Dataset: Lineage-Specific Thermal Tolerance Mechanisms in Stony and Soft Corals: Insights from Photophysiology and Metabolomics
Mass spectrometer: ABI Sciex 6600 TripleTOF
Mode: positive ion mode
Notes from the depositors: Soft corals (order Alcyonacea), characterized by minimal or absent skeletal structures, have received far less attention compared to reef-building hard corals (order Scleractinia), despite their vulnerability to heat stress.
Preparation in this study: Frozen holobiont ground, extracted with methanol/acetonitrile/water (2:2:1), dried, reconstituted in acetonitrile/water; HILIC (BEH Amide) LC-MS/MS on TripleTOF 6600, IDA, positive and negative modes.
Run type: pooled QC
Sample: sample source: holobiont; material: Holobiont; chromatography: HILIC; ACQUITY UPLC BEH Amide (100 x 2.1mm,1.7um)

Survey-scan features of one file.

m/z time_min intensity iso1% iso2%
232.118 2.96 1.2e6 - -
358.295 2.96 1.2e6 - -
517.361 2.96 1.2e6 - -
349.274 2.96 1.0e6 - -
496.364 2.97 4.7e6 33 -
301.216 2.97 3.2e6 - -
319.227 2.97 2.9e6 - -
297.108 2.97 1.3e6 - -
474.379 2.98 1.2e7 33 -
713.067 2.98 3.8e6 - -
338.098 2.98 2.4e6 - -
711.070 2.98 2.2e6 - -
377.156 2.98 1.6e6 - -
676.441 2.98 9.9e5 - -
472.364 2.99 4.0e6 - -
368.280 2.99 1.5e6 - -
419.166 2.99 1.5e6 - -
198.011 2.99 1.4e6 - -
508.375 3.00 2.4e6 - -
568.340 3.01 9.0e6 28 -
524.408 3.01 5.8e6 30 -
503.344 3.01 5.6e6 34 -
604.373 3.01 5.4e6 39 -
561.366 3.01 4.5e6 - -
115.123 3.01 4.4e6 - -
637.368 3.01 3.2e6 - -
715.063 3.01 2.9e6 - -
140.595 3.01 2.8e6 - -
714.066 3.01 1.9e6 - -
340.047 3.01 1.5e6 - -
717.061 3.01 1.3e6 - -
872.078 3.01 1.2e6 83 84
184.073 3.01 1.0e6 - -
550.063 3.01 1.0e6 - -
578.369 3.02 1.4e7 38 11
178.134 3.02 1.0e7 - -
538.373 3.02 7.2e6 41 -
875.070 3.02 1.5e6 - -
612.374 3.02 1.4e6 - -
552.061 3.02 1.4e6 - -
